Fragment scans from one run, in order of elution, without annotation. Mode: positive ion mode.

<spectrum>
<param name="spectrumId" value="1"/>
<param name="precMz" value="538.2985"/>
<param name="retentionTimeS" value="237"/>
<mz>89.059 133.085 144.078 166.091 177.111 233.077 237.110 259.084 267.156 277.097 311.258 323.146 325.127 337.102 535.292 535.786 536.291 538.298</mz>
<relInt>0.05 0.12 0.02 0.02 0.05 0.03 0.03 0.04 0.03 0.06 0.04 0.06 0.04 0.05 0.13 0.06 0.05 1.00</relInt>
</spectrum>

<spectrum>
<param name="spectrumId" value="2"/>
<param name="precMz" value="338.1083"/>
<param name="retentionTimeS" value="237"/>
<mz>179.001 197.013 201.042 215.023 241.072 245.069 249.036 259.086 267.052 276.911 277.099 294.919 305.061 312.928 323.073 335.187 336.186 338.105</mz>
<relInt>0.43 0.79 0.36 1.00 0.29 0.28 0.26 0.81 0.46 0.28 0.39 0.45 0.61 0.44 0.87 0.29 0.79 0.57</relInt>
</spectrum>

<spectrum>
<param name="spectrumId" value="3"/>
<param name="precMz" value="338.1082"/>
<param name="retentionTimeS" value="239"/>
<mz>84.959 105.033 197.010 211.065 215.023 229.074 247.087 248.089 259.085 261.101 265.096 275.053 277.096 294.918 323.076 335.186 336.184 338.106</mz>
<relInt>0.32 0.21 0.25 0.38 0.37 0.57 1.00 0.19 0.24 0.29 0.77 0.28 0.27 0.25 0.31 0.31 0.39 0.32</relInt>
</spectrum>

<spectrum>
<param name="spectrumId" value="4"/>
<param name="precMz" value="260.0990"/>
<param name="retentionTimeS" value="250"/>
<mz>81.071 93.070 98.974 107.049 108.051 116.984 189.041 197.012 198.927 212.920 216.935 234.953 235.952 236.947 248.941 252.952 253.956 254.950</mz>
<relInt>0.07 0.06 0.08 0.07 0.06 0.06 0.06 0.07 0.08 0.07 0.18 1.00 0.07 0.20 0.12 0.19 0.07 0.13</relInt>
</spectrum>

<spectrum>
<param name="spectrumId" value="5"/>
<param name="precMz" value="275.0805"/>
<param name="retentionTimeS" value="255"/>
<mz>105.071 123.042 147.048 185.082 189.054 201.075 203.094 209.069 216.941 217.076 221.104 229.076 234.951 235.952 247.084 247.111 252.962 273.171</mz>
<relInt>0.05 0.04 0.04 0.07 0.09 0.05 0.04 0.06 0.20 0.04 0.07 0.05 1.00 0.10 0.12 0.08 0.32 0.06</relInt>
</spectrum>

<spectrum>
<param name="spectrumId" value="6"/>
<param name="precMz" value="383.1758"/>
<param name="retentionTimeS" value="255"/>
<mz>109.099 119.082 208.129 211.143 229.078 231.053 247.088 251.082 257.106 258.106 263.212 275.116 281.222 345.256 363.262 381.193 381.225 381.276</mz>
<relInt>0.04 0.04 0.04 0.04 0.06 0.04 0.11 0.04 0.04 0.05 0.15 0.04 0.14 0.08 0.12 0.16 0.29 1.00</relInt>
</spectrum>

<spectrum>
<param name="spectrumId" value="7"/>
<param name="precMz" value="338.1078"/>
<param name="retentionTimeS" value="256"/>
<mz>149.058 179.000 197.009 215.023 235.064 271.086 276.908 285.064 289.095 294.917 312.928 319.239 321.256 331.217 335.183 336.186 336.239 338.110</mz>
<relInt>0.03 0.05 0.04 0.08 0.04 0.08 0.04 0.03 0.06 0.08 0.04 0.04 0.04 0.03 0.47 1.00 0.04 0.07</relInt>
</spectrum>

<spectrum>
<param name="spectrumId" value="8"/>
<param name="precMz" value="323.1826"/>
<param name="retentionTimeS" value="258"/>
<mz>107.048 125.059 131.084 135.080 142.059 145.103 156.010 193.080 197.012 215.021 247.092 269.919 305.174 306.176 306.209 321.129 321.166 323.183</mz>
<relInt>0.07 0.05 0.08 0.06 0.10 0.05 0.09 0.05 0.06 0.09 0.05 0.06 0.06 0.06 0.07 0.13 0.37 1.00</relInt>
</spectrum>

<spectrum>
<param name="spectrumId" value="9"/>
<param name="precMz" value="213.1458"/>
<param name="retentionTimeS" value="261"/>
<mz>77.038 79.054 84.960 95.049 95.084 99.044 105.034 105.070 106.037 119.086 133.979 135.115 139.006 149.058 150.060 166.123 189.045 203.059</mz>
<relInt>0.06 0.05 0.14 0.08 0.04 0.05 1.00 0.07 0.09 0.04 0.04 0.05 0.04 0.36 0.06 0.06 0.04 0.06</relInt>
</spectrum>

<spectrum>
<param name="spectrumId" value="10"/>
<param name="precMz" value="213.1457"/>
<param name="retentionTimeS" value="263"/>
<mz>77.038 79.054 81.069 84.960 93.068 95.049 102.969 105.034 105.071 106.037 107.086 117.069 119.086 135.115 139.004 149.060 150.061 189.045</mz>
<relInt>0.09 0.05 0.05 0.13 0.06 0.07 0.05 1.00 0.07 0.10 0.06 0.04 0.05 0.06 0.05 0.49 0.06 0.06</relInt>
</spectrum>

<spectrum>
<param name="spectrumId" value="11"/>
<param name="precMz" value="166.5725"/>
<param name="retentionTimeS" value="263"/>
<mz>77.038 84.959 95.048 100.990 102.971 105.035 115.005 133.018 133.987 145.016 153.018 163.028</mz>
<relInt>0.06 1.00 0.09 0.14 0.18 0.29 0.05 0.06 0.06 0.06 0.05 0.06</relInt>
</spectrum>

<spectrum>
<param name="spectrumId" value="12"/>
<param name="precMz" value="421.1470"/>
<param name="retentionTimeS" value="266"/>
<mz>105.035 107.085 109.101 139.109 178.996 180.985 197.013 217.141 229.079 233.171 261.112 269.180 295.089 331.216 333.090 419.201 419.241 421.147</mz>
<relInt>0.01 0.01 0.01 0.01 0.01 0.01 0.01 0.01 0.01 0.01 0.02 0.01 0.01 0.02 0.02 0.03 0.10 1.00</relInt>
</spectrum>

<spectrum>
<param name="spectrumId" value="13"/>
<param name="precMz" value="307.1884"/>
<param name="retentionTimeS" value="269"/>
<mz>105.033 147.118 149.018 179.001 185.040 193.008 197.013 201.039 211.019 215.021 221.067 229.028 262.215 263.213 290.213 291.212 305.173 307.187</mz>
<relInt>0.21 0.03 0.04 0.03 0.03 0.05 0.05 0.05 0.11 0.07 0.03 0.15 0.05 0.03 0.13 0.03 0.07 1.00</relInt>
</spectrum>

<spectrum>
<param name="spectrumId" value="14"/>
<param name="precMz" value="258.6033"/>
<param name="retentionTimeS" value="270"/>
<mz>77.039 95.049 105.033 106.037 133.018 160.991 163.075 164.079 179.002 180.004 197.012 198.016 209.069 211.029 215.023 216.026 229.038 234.952</mz>
<relInt>0.04 0.05 1.00 0.09 0.04 0.24 0.32 0.04 0.49 0.04 0.74 0.07 0.04 0.07 0.99 0.07 0.06 0.05</relInt>
</spectrum>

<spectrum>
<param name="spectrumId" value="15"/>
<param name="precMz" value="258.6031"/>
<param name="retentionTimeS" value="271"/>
<mz>77.038 95.048 105.033 106.037 133.017 160.991 163.075 179.001 191.058 193.018 197.012 198.015 209.069 211.028 215.022 216.026 229.038 233.033</mz>
<relInt>0.04 0.07 1.00 0.08 0.04 0.22 0.29 0.44 0.04 0.04 0.75 0.06 0.04 0.09 0.85 0.07 0.04 0.05</relInt>
</spectrum>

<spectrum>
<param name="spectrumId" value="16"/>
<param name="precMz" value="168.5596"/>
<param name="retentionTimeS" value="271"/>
<mz>56.967 77.039 84.960 95.049 96.994 102.971 105.036 106.040 112.990 115.007 131.000 133.016 149.012 151.026</mz>
<relInt>0.12 0.38 0.30 0.39 0.04 0.08 1.00 0.11 0.17 0.23 0.15 0.18 0.12 0.08</relInt>
</spectrum>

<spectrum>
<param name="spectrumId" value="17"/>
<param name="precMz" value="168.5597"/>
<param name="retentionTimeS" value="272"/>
<mz>56.966 77.039 84.959 95.049 96.052 102.971 105.035 106.043 112.989 115.006 130.999 133.017 149.012 151.029</mz>
<relInt>0.04 0.30 0.26 0.33 0.03 0.08 1.00 0.04 0.15 0.15 0.14 0.18 0.09 0.09</relInt>
</spectrum>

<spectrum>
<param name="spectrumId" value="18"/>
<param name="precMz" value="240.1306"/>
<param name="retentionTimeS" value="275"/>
<mz>77.039 95.049 105.033 106.037 123.044 163.075 164.078</mz>
<relInt>0.03 0.05 1.00 0.10 0.02 0.24 0.04</relInt>
</spectrum>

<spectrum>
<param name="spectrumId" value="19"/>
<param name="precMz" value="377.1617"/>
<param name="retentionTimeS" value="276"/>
<mz>105.033 145.070 160.990 179.001 191.059 197.012 197.083 206.088 209.067 215.023 216.026 255.054 258.101 259.105 277.075 295.085 296.089 313.096</mz>
<relInt>0.27 0.09 0.11 0.27 0.11 0.46 0.23 0.11 0.11 0.62 0.05 0.05 1.00 0.06 0.10 0.54 0.08 0.27</relInt>
</spectrum>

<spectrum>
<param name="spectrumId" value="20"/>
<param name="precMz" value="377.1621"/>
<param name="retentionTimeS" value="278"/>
<mz>105.033 145.070 160.991 173.049 179.001 191.059 197.012 197.083 206.088 209.068 215.022 216.024 258.102 261.000 277.074 295.085 296.087 313.096</mz>
<relInt>0.31 0.10 0.15 0.05 0.30 0.12 0.53 0.29 0.15 0.11 0.69 0.06 1.00 0.06 0.11 0.60 0.09 0.29</relInt>
</spectrum>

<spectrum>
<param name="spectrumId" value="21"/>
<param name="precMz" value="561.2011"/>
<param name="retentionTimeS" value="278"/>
<mz>179.001 197.013 215.022 237.042 255.054 261.110 277.073 295.085 296.089 313.096 314.101 321.167 323.080 323.181 324.083 341.090 342.095 515.196</mz>
<relInt>0.10 0.22 0.34 0.05 0.05 0.16 0.08 0.49 0.07 0.51 0.08 0.06 1.00 0.04 0.14 0.70 0.12 0.04</relInt>
</spectrum>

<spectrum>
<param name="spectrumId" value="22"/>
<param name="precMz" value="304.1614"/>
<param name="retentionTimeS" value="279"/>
<mz>105.033 160.991 173.050 179.001 191.059 197.012 213.080 215.022 229.074 231.091 243.090 247.085 251.096 253.112 269.106 271.121 287.117 295.083</mz>
<relInt>0.36 0.20 0.09 0.50 0.19 0.77 0.14 1.00 0.30 0.26 0.09 0.32 0.18 0.09 0.45 0.14 0.67 0.18</relInt>
</spectrum>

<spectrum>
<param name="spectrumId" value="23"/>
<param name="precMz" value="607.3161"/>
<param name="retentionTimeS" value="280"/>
<mz>166.086 180.105 247.085 261.111 262.112 269.104 287.116 351.183 353.228 365.136 366.140 369.195 370.199 387.205 388.208 605.334 605.390 607.324</mz>
<relInt>0.06 0.05 0.04 0.10 0.05 0.08 0.10 0.10 0.06 0.13 0.13 0.59 0.13 1.00 0.19 0.05 0.05 0.07</relInt>
</spectrum>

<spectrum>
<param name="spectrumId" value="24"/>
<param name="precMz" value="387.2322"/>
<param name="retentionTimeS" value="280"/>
<mz>97.101 105.034 107.085 125.094 171.100 217.074 227.060 229.074 245.070 247.086 263.081 269.108 277.217 287.117 301.092 351.183 369.196 385.254</mz>
<relInt>0.17 0.12 0.18 0.25 0.11 0.11 0.27 0.13 1.00 0.49 0.82 0.15 0.10 0.17 0.37 0.29 0.30 0.17</relInt>
</spectrum>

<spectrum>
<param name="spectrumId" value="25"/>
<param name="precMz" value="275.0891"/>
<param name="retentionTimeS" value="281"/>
<mz>83.049 91.056 95.050 95.084 107.084 129.071 133.100 197.014 198.930 215.027 216.942 217.075 229.075 234.950 235.950 252.960 271.086 275.090</mz>
<relInt>0.05 0.07 0.05 0.07 0.07 0.07 0.07 0.09 0.11 0.07 0.14 0.07 0.05 1.00 0.12 0.21 0.06 0.16</relInt>
</spectrum>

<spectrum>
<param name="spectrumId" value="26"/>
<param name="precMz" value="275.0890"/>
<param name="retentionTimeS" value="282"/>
<mz>81.069 93.069 95.086 119.085 197.011 198.930 216.939 229.070 229.119 231.089 233.073 234.952 235.957 236.942 247.082 252.960 257.967 275.087</mz>
<relInt>0.04 0.06 0.04 0.03 0.05 0.07 0.19 0.04 0.03 0.04 0.04 1.00 0.06 0.03 0.03 0.19 0.04 0.08</relInt>
</spectrum>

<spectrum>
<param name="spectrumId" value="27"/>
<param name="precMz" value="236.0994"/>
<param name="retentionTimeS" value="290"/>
<mz>97.101 105.033 131.001 149.012 153.023 171.033 175.028 181.053 183.034 189.043 197.047 199.063 201.044 207.053 209.049 215.059 217.073 227.059</mz>
<relInt>0.07 0.29 0.13 0.13 0.29 0.50 0.06 0.07 0.14 0.63 0.06 0.08 0.20 0.20 0.33 0.06 0.08 1.00</relInt>
</spectrum>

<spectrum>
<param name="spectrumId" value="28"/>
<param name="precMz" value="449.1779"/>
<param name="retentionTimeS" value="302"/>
<mz>125.095 133.064 139.111 189.112 193.121 203.127 227.129 233.076 241.143 245.138 261.107 276.193 333.094 334.097 351.222 447.232 447.283 449.178</mz>
<relInt>0.03 0.04 0.03 0.02 0.03 0.02 0.04 0.04 0.04 0.02 0.02 0.02 0.23 0.04 0.02 0.07 0.11 1.00</relInt>
</spectrum>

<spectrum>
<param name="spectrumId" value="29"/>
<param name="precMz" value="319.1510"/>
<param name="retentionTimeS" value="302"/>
<mz>105.034 107.084 117.069 131.085 150.063 179.001 185.083 195.031 197.013 197.115 215.025 217.075 247.086 261.110 271.121 289.133 317.172 319.151</mz>
<relInt>0.06 0.05 0.05 0.06 0.06 0.06 0.05 0.05 0.08 0.20 0.07 0.06 0.06 0.08 0.06 0.06 0.09 1.00</relInt>
</spectrum>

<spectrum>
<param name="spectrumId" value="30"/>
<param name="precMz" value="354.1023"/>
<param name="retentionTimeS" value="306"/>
<mz>81.068 95.085 121.100 125.096 133.102 149.058 167.106 197.016 203.055 215.019 225.087 229.076 335.186 351.212 352.216 354.104</mz>
<relInt>0.12 0.08 0.09 0.08 0.09 0.13 0.09 0.08 0.08 0.16 0.09 0.15 0.31 0.35 0.51 1.00</relInt>
</spectrum>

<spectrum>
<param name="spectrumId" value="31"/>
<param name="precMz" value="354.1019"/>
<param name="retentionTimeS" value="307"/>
<mz>105.032 121.025 125.095 131.090 178.999 207.113 215.020 217.073 229.042 245.070 247.084 317.177 335.188 335.275 349.221 351.215 352.218 354.104</mz>
<relInt>0.12 0.13 0.11 0.14 0.11 0.11 0.17 0.11 0.12 0.15 0.11 0.13 0.28 0.17 0.11 0.37 0.58 1.00</relInt>
</spectrum>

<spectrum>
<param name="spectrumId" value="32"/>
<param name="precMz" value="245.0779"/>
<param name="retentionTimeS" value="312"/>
<mz>97.967 105.069 107.083 115.977 119.085 131.086 145.101 147.116 169.070 170.077 176.078 185.047 203.058 206.115 215.119 221.071 224.125 233.129</mz>
<relInt>0.30 0.56 0.37 0.25 0.25 0.31 0.27 0.24 0.24 0.62 0.27 0.27 0.25 0.34 0.34 0.27 1.00 0.34</relInt>
</spectrum>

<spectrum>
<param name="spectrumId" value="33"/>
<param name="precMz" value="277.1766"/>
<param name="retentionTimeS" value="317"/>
<mz>81.070 93.067 105.071 107.085 135.116 149.023 153.024 163.026 171.033 197.046 198.931 216.938 227.059 234.951 235.951 252.960 275.275 277.176</mz>
<relInt>0.02 0.03 0.03 0.03 0.03 0.04 0.02 0.02 0.02 0.02 0.03 0.03 0.02 0.24 0.04 0.06 0.05 1.00</relInt>
</spectrum>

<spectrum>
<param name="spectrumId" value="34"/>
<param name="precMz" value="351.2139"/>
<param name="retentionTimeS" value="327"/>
<mz>93.069 95.084 107.084 109.098 147.117 197.007 217.077 231.089 245.067 247.083 259.081 291.192 303.144 317.175 335.187 336.193 349.196 351.212</mz>
<relInt>0.04 0.09 0.06 0.04 0.05 0.05 0.04 0.04 0.09 0.05 0.07 0.12 0.04 0.07 0.30 0.08 0.23 1.00</relInt>
</spectrum>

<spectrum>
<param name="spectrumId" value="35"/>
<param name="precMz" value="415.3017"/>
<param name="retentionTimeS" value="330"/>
<mz>97.100 105.071 121.100 133.064 147.118 217.080 233.077 245.069 247.085 263.076 349.173 353.201 367.171 371.212 389.224 413.231 413.291 415.302</mz>
<relInt>0.01 0.01 0.01 0.01 0.01 0.02 0.01 0.02 0.01 0.01 0.01 0.04 0.01 0.03 0.03 0.03 0.11 1.00</relInt>
</spectrum>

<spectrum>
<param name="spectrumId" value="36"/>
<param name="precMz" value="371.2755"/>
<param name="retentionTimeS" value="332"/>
<mz>58.961 95.085 109.100 151.111 214.132 215.028 215.059 245.066 297.989 301.165 331.954 335.187 353.199 354.200 361.224 369.193 369.262 371.276</mz>
<relInt>0.02 0.02 0.04 0.02 0.02 0.02 0.02 0.03 0.03 0.04 0.02 0.04 0.08 0.02 0.02 0.04 0.17 1.00</relInt>
</spectrum>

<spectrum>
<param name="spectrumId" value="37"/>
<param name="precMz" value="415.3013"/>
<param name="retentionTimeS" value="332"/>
<mz>119.086 121.102 147.117 215.023 233.071 245.068 247.085 259.084 277.096 353.199 367.181 368.875 371.208 385.186 387.203 389.223 413.286 415.302</mz>
<relInt>0.01 0.01 0.01 0.01 0.01 0.01 0.01 0.01 0.01 0.02 0.01 0.01 0.01 0.01 0.01 0.02 0.12 1.00</relInt>
</spectrum>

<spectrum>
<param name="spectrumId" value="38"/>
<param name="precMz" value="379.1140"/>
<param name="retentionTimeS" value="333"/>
<mz>93.071 105.036 149.059 149.097 159.116 227.059 229.088 233.073 245.069 251.086 256.081 263.081 331.217 353.200 371.197 377.192 377.227 379.115</mz>
<relInt>0.05 0.07 0.07 0.04 0.04 0.04 0.04 0.04 0.06 0.04 0.04 0.04 0.05 0.04 0.04 0.08 0.16 1.00</relInt>
</spectrum>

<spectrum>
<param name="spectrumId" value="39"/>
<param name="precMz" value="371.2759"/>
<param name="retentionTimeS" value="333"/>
<mz>121.101 147.043 151.111 159.114 165.128 215.058 245.068 247.089 247.929 283.158 301.172 319.181 335.189 353.196 355.261 369.200 369.261 371.276</mz>
<relInt>0.03 0.03 0.03 0.02 0.02 0.03 0.03 0.03 0.03 0.03 0.04 0.03 0.04 0.07 0.05 0.04 0.12 1.00</relInt>
</spectrum>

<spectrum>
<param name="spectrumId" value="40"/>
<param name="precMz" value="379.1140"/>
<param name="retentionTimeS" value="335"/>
<mz>98.976 105.034 135.080 135.119 145.098 147.117 245.069 247.082 257.081 317.181 331.215 353.200 377.227 379.113</mz>
<relInt>0.04 0.05 0.04 0.03 0.03 0.07 0.05 0.04 0.03 0.04 0.04 0.03 0.19 1.00</relInt>
</spectrum>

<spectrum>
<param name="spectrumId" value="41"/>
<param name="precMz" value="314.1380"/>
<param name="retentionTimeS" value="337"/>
<mz>79.054 81.068 83.085 95.083 97.099 105.032 125.096 149.059 150.061 189.042 209.050 213.042 227.058 231.053 245.068 249.061 263.080 264.087</mz>
<relInt>0.07 0.06 0.08 0.07 0.09 0.44 0.08 1.00 0.08 0.12 0.11 0.07 0.21 0.35 0.50 0.15 0.32 0.07</relInt>
</spectrum>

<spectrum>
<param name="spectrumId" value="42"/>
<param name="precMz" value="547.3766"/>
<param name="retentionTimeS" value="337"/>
<mz>125.095 189.111 193.118 217.145 227.130 233.078 261.110 335.187 337.105 338.107 349.195 369.195 369.224 371.210 387.238 544.298 545.355 547.379</mz>
<relInt>0.02 0.01 0.01 0.01 0.01 0.03 0.02 0.01 0.10 0.02 0.01 0.01 0.01 0.01 0.01 0.01 0.10 1.00</relInt>
</spectrum>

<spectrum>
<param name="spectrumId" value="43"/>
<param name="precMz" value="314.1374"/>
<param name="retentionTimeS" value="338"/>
<mz>79.053 81.069 83.086 93.069 95.086 105.033 107.085 109.100 121.099 123.115 135.115 149.059 150.063 227.060 231.053 245.068 259.082 263.083</mz>
<relInt>0.05 0.09 0.08 0.09 0.09 0.30 0.06 0.06 0.05 0.05 0.05 1.00 0.09 0.11 0.10 0.15 0.05 0.05</relInt>
</spectrum>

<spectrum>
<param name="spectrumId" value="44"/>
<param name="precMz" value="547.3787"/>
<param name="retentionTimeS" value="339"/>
<mz>97.105 193.122 229.140 233.077 247.085 261.107 293.205 335.218 337.102 337.235 338.106 369.195 431.273 544.296 544.330 545.234 545.356 547.378</mz>
<relInt>0.01 0.01 0.01 0.02 0.01 0.01 0.01 0.01 0.11 0.01 0.03 0.01 0.01 0.01 0.01 0.01 0.13 1.00</relInt>
</spectrum>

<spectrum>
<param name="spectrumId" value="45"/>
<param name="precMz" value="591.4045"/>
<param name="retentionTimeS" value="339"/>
<mz>171.100 189.110 227.128 233.076 245.142 261.112 279.192 337.106 351.182 369.196 371.207 379.115 381.126 383.204 397.219 401.218 589.390 591.406</mz>
<relInt>0.01 0.01 0.03 0.03 0.02 0.01 0.01 0.01 0.01 0.01 0.01 0.04 0.01 0.01 0.01 0.01 0.12 1.00</relInt>
</spectrum>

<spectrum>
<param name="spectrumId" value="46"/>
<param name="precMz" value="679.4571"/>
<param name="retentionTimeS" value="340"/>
<mz>133.084 184.076 189.112 227.128 335.215 337.105 351.216 365.134 366.144 367.210 371.211 385.191 437.208 453.248 493.231 677.346 677.440 679.458</mz>
<relInt>0.01 0.02 0.01 0.03 0.01 0.06 0.02 0.11 0.03 0.01 0.02 0.02 0.01 0.01 0.01 0.01 0.11 1.00</relInt>
</spectrum>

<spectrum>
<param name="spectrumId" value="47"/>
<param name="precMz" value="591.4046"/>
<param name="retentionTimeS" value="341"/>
<mz>97.100 125.097 133.087 171.101 189.112 227.125 233.077 245.135 279.186 337.104 351.177 371.206 379.116 387.234 415.231 557.325 589.390 591.405</mz>
<relInt>0.01 0.02 0.01 0.02 0.02 0.05 0.03 0.02 0.01 0.04 0.01 0.01 0.02 0.02 0.01 0.01 0.16 1.00</relInt>
</spectrum>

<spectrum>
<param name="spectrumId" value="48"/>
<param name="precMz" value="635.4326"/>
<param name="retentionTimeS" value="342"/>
<mz>149.062 191.101 216.124 232.133 270.196 321.168 337.103 394.228 419.224 425.212 439.320 575.242 632.379 633.414 635.432</mz>
<relInt>0.01 0.01 0.01 0.01 0.01 0.01 0.02 0.01 0.01 0.01 0.01 0.01 0.01 0.15 1.00</relInt>
</spectrum>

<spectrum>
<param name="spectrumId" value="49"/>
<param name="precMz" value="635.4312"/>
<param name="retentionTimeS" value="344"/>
<mz>133.082 165.090 171.098 227.127 245.075 261.103 293.206 319.184 323.189 323.226 337.103 337.233 365.131 371.204 437.188 438.194 633.416 635.432</mz>
<relInt>0.01 0.01 0.01 0.01 0.01 0.01 0.01 0.01 0.01 0.01 0.02 0.01 0.01 0.01 0.03 0.01 0.21 1.00</relInt>
</spectrum>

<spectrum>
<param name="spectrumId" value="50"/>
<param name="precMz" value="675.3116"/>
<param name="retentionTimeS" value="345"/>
<mz>133.085 261.106 337.106 365.137 437.192 438.194 439.199</mz>
<relInt>0.01 0.01 0.01 0.02 1.00 0.27 0.05</relInt>
</spectrum>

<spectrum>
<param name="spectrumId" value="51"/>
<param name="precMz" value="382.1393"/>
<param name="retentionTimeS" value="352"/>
<mz>119.084 121.063 123.112 147.115 173.131 213.036 214.038 245.064 245.104 259.088 335.145 353.199 355.180 359.211 379.248 379.330 380.247 382.134</mz>
<relInt>0.06 0.05 0.07 0.05 0.05 1.00 0.11 0.06 0.06 0.08 0.21 0.08 0.13 0.06 0.09 0.07 0.09 0.39</relInt>
</spectrum>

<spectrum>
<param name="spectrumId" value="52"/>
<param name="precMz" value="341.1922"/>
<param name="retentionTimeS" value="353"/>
<mz>67.053 95.084 105.033 107.082 109.100 155.105 163.074 213.061 229.076 231.090 245.065 247.088 269.134 285.132 339.248 341.191</mz>
<relInt>0.04 0.04 0.23 0.06 0.04 0.04 0.24 0.04 0.06 0.05 0.04 0.06 0.09 0.19 0.07 1.00</relInt>
</spectrum>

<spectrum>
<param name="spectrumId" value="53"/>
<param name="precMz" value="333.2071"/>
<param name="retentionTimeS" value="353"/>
<mz>81.069 95.085 105.033 121.101 123.117 131.083 133.101 137.096 149.059 183.031 215.058 217.075 229.071 245.070 247.083 261.105 269.106 331.185</mz>
<relInt>0.13 0.13 0.24 0.10 0.12 0.13 0.10 0.11 1.00 0.12 0.11 0.19 0.20 0.15 0.25 0.15 0.14 0.35</relInt>
</spectrum>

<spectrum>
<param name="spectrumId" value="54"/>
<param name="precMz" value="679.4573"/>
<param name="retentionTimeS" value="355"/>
<mz>335.216 337.101 338.107 363.117 363.212 365.133 365.192 365.227 366.142 367.206 369.191 381.128 415.283 491.225 676.424 677.337 677.440 679.456</mz>
<relInt>0.02 0.05 0.02 0.01 0.01 0.11 0.01 0.02 0.03 0.03 0.01 0.01 0.01 0.01 0.01 0.01 0.10 1.00</relInt>
</spectrum>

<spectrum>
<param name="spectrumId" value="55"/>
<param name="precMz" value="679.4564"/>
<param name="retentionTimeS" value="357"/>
<mz>149.059 334.095 337.102 338.105 363.119 363.177 363.211 365.133 365.191 365.225 366.138 366.195 366.233 367.207 368.209 385.188 677.440 679.457</mz>
<relInt>0.06 0.05 0.53 0.13 0.02 0.02 0.04 0.54 0.10 0.13 0.13 0.04 0.05 0.23 0.06 0.03 0.13 1.00</relInt>
</spectrum>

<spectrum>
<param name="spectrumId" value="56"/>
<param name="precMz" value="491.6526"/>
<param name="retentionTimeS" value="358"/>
<mz>105.032 106.036 149.058 150.062 160.990 179.000 197.010 215.021 267.052 285.062 334.094 335.097 345.062 371.078 372.081 389.088 475.103 476.107</mz>
<relInt>0.44 0.03 0.67 0.07 0.03 0.06 0.08 0.09 0.08 0.08 1.00 0.13 0.04 0.16 0.03 0.09 0.38 0.11</relInt>
</spectrum>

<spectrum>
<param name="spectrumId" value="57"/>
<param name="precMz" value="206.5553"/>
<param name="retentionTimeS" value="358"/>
<mz>56.966 77.039 95.048 105.033 106.037 117.000 160.989 165.992 179.000 180.006 184.003 197.011 198.012</mz>
<relInt>0.03 0.10 0.22 1.00 0.09 0.07 0.27 0.03 0.52 0.05 0.04 0.74 0.04</relInt>
</spectrum>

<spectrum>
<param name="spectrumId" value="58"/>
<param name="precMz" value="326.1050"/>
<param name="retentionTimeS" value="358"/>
<mz>77.039 95.048 105.033 106.036 149.058 150.061 163.022 181.033 189.039 199.043 200.046 201.043 207.048 225.059 226.060 251.073 303.068 311.074</mz>
<relInt>0.02 0.04 0.78 0.07 1.00 0.08 0.02 0.05 0.01 0.15 0.02 0.02 0.05 0.10 0.02 0.02 0.05 0.01</relInt>
</spectrum>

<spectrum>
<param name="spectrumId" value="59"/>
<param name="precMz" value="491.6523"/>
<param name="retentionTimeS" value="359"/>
<mz>105.032 106.036 149.058 150.062 160.990 179.000 197.010 215.021 267.052 285.062 334.094 335.097 345.062 371.078 372.081 389.088 475.103 476.107</mz>
<relInt>0.45 0.04 0.69 0.07 0.03 0.05 0.09 0.10 0.08 0.09 1.00 0.14 0.04 0.16 0.03 0.09 0.38 0.11</relInt>
</spectrum>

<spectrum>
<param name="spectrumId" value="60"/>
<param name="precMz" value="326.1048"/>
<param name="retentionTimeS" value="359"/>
<mz>77.038 95.048 105.032 106.035 149.058 150.062 163.021 181.033 199.043 200.045 201.042 207.048 225.060 226.063 227.058 251.076 269.085 303.069</mz>
<relInt>0.02 0.04 0.80 0.05 1.00 0.09 0.02 0.06 0.14 0.02 0.02 0.04 0.09 0.02 0.02 0.02 0.01 0.06</relInt>
</spectrum>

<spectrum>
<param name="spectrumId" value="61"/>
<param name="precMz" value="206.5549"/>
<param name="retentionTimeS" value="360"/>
<mz>77.037 95.047 105.033 106.037 116.998 150.983 160.989 165.994 179.000 184.003 197.011 198.014 199.042</mz>
<relInt>0.08 0.18 1.00 0.08 0.11 0.03 0.35 0.04 0.59 0.04 0.98 0.07 0.03</relInt>
</spectrum>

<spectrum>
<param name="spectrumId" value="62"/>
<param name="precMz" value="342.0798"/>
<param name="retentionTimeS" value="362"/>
<mz>77.038 95.048 105.032 106.035 149.058 150.983 163.074 168.993 176.999 194.972 195.009 212.982 220.987 230.992 238.998 265.016 283.023 340.108</mz>
<relInt>0.05 0.06 1.00 0.08 0.70 0.24 0.08 0.08 0.05 0.04 0.09 0.19 0.07 0.04 0.22 0.07 0.21 0.04</relInt>
</spectrum>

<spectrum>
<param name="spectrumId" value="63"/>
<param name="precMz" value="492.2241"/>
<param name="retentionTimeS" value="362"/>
<mz>105.032 106.035 149.058 150.062 160.990 179.000 197.011 215.021 267.052 285.063 334.094 335.097 345.062 371.078 372.080 389.088 475.103 476.106</mz>
<relInt>0.51 0.04 0.77 0.07 0.03 0.06 0.10 0.12 0.09 0.10 1.00 0.10 0.04 0.16 0.03 0.10 0.36 0.09</relInt>
</spectrum>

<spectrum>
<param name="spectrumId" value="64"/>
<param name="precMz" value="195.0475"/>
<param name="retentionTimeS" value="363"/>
<mz>77.038 95.048 105.034 106.035 107.048 117.001 135.043 160.989 179.001 184.001</mz>
<relInt>0.17 0.29 1.00 0.04 0.04 0.15 0.08 0.24 0.35 0.03</relInt>
</spectrum>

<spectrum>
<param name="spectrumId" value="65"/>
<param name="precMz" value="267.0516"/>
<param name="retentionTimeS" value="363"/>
<mz>56.966 105.033 109.102 117.001 138.017 160.991 179.001 197.011 198.015 215.021 216.021 217.024 233.033 245.065 249.144</mz>
<relInt>0.04 0.12 0.03 0.08 0.03 0.17 0.34 0.73 0.04 1.00 0.05 0.03 0.07 0.03 0.06</relInt>
</spectrum>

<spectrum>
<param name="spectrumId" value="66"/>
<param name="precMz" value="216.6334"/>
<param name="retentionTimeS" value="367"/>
<mz>56.966 77.038 95.047 105.033 106.034 155.037 160.990 169.051 171.031 175.025 179.000 185.048 189.040 197.010 201.080 203.056 215.021 215.093</mz>
<relInt>0.07 0.12 0.12 0.66 0.12 0.10 0.14 0.09 0.08 0.08 0.48 0.09 0.07 0.79 0.07 0.09 1.00 0.07</relInt>
</spectrum>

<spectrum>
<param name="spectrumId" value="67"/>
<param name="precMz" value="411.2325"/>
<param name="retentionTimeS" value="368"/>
<mz>133.065 135.118 149.059 160.990 197.010 215.024 229.073 245.040 247.087 263.080 283.088 335.190 343.176 370.879 387.069 388.891 409.300 411.231</mz>
<relInt>0.08 0.04 0.08 0.04 0.05 0.05 0.05 0.05 0.07 0.04 0.04 0.04 0.05 0.04 0.04 0.04 0.07 1.00</relInt>
</spectrum>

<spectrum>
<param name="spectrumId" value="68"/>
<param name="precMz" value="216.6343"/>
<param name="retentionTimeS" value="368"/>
<mz>77.038 105.032 106.035 155.038 159.034 160.989 171.031 175.026 179.000 186.106 189.042 197.011 198.014 199.065 199.099 203.057 207.051 215.021</mz>
<relInt>0.12 0.89 0.12 0.12 0.10 0.36 0.15 0.11 0.58 0.13 0.22 0.69 0.12 0.10 0.13 0.10 0.10 1.00</relInt>
</spectrum>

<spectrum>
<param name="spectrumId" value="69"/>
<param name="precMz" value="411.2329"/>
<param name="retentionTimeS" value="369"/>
<mz>93.067 105.033 119.082 149.059 197.010 201.148 215.021 229.074 257.035 261.102 263.073 355.216 371.186 373.226 409.216 409.247 409.304 411.233</mz>
<relInt>0.03 0.05 0.03 0.04 0.03 0.04 0.05 0.05 0.03 0.03 0.03 0.12 0.09 0.13 0.03 0.04 0.04 1.00</relInt>
</spectrum>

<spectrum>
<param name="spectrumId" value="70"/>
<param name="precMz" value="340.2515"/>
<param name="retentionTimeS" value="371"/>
<mz>95.086 105.033 121.027 163.073 171.031 178.999 197.010 215.019 229.072 243.090 245.066 247.083 261.099 267.049 337.201 338.108 338.236 340.253</mz>
<relInt>0.17 1.00 0.50 0.42 0.21 0.49 0.42 0.61 0.19 0.25 0.29 0.22 0.28 0.20 0.31 0.54 0.97 0.76</relInt>
</spectrum>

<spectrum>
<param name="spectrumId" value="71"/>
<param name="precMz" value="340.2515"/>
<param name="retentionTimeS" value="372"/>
<mz>83.085 95.083 105.033 109.100 119.085 125.095 149.060 163.073 197.013 201.075 215.023 235.085 247.083 261.098 337.200 338.106 338.232 340.254</mz>
<relInt>0.10 0.14 0.44 0.10 0.09 0.14 0.08 0.27 0.10 0.07 0.18 0.07 0.16 0.09 0.21 0.47 0.32 1.00</relInt>
</spectrum>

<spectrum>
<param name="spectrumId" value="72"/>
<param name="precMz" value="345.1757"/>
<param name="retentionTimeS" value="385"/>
<mz>98.974 105.032 158.997 161.008 163.075 164.076 191.056 215.042 233.050 245.065 278.060 289.115 345.177</mz>
<relInt>0.05 0.44 0.07 0.05 0.27 0.05 0.06 0.07 0.14 0.06 0.05 0.50 1.00</relInt>
</spectrum>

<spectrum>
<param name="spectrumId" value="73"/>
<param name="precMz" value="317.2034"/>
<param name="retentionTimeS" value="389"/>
<mz>105.032 106.038 107.082 131.001 133.100 149.057 150.061 161.131 311.186 313.174 317.206</mz>
<relInt>0.44 0.03 0.02 0.02 0.03 1.00 0.13 0.02 0.02 0.02 0.04</relInt>
</spectrum>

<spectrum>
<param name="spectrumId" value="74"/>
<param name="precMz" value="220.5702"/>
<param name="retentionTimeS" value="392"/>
<mz>56.967 77.038 95.048 105.032 106.036 110.975 117.000 128.985 147.983 150.982 160.989 178.999 197.010 198.015 201.002 203.059 215.020 216.025</mz>
<relInt>0.03 0.14 0.13 0.85 0.06 0.05 0.11 0.05 0.03 0.07 0.18 0.42 0.75 0.04 0.03 0.04 1.00 0.09</relInt>
</spectrum>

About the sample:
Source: Homo sapiens
Acquired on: impact
Preparation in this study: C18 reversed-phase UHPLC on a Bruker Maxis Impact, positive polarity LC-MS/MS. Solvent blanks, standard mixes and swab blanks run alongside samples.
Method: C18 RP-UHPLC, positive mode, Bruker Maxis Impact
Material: Urine
Dataset: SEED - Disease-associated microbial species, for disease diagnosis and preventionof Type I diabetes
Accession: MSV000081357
